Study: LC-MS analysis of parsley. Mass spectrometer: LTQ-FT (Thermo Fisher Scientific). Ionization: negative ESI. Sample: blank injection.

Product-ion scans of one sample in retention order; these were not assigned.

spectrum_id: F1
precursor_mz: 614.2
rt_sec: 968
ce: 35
mz: [595.7, 594.6, 569.1, 567.9, 558.8, 523.6]
intensity: [36, 100, 15, 92, 74, 10]

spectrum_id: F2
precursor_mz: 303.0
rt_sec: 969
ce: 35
mz: [285.7, 284.9, 279.9, 259.3, 257.0, 256.1]
intensity: [2, 8, 1, 3, 100, 5]

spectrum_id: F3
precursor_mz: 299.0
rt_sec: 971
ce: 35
mz: [281.0, 255.1, 253.0]
intensity: [2, 4, 100]

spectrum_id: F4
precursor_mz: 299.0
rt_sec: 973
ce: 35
mz: [281.2, 254.6, 253.1, 206.9]
intensity: [2, 1, 100, 2]

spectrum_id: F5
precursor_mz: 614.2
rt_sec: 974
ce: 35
mz: [605.9, 605.2, 596.8, 595.7, 588.6, 577.7, 571.7, 570.1, 568.5]
intensity: [17, 73, 87, 100, 13, 90, 25, 16, 21]

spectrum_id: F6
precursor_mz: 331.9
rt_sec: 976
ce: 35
mz: [315.2, 314.1, 311.7, 303.0, 289.0, 288.2, 286.0, 269.1, 265.9]
intensity: [2, 5, 3, 1, 2, 1, 100, 2, 1]

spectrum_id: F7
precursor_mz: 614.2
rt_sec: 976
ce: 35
mz: [608.0, 606.2, 596.2, 590.7, 570.9, 566.8, 545.9, 517.2]
intensity: [29, 54, 100, 43, 88, 26, 45, 35]

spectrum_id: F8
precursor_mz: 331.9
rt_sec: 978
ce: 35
mz: [322.0, 287.9, 286.0, 285.3, 263.2, 242.2, 240.0, 235.9, 125.4]
intensity: [4, 14, 100, 12, 5, 2, 15, 8, 5]

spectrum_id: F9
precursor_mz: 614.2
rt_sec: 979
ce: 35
mz: [605.5, 604.3, 598.9, 596.8, 590.8, 573.8, 567.4, 555.8, 546.9, 512.1]
intensity: [22, 100, 12, 56, 55, 31, 35, 79, 53, 28]

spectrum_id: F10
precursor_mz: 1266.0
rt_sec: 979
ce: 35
mz: [1105.9]
intensity: [100]

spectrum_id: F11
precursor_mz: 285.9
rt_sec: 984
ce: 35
mz: [258.1, 257.3, 249.9, 241.9, 240.0, 223.4, 201.0, 194.0]
intensity: [1, 4, 2, 5, 100, 4, 2, 1]

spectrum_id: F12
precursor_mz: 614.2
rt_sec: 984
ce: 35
mz: [599.1, 595.9, 567.6, 540.9, 523.0, 498.0]
intensity: [100, 8, 71, 15, 20, 14]
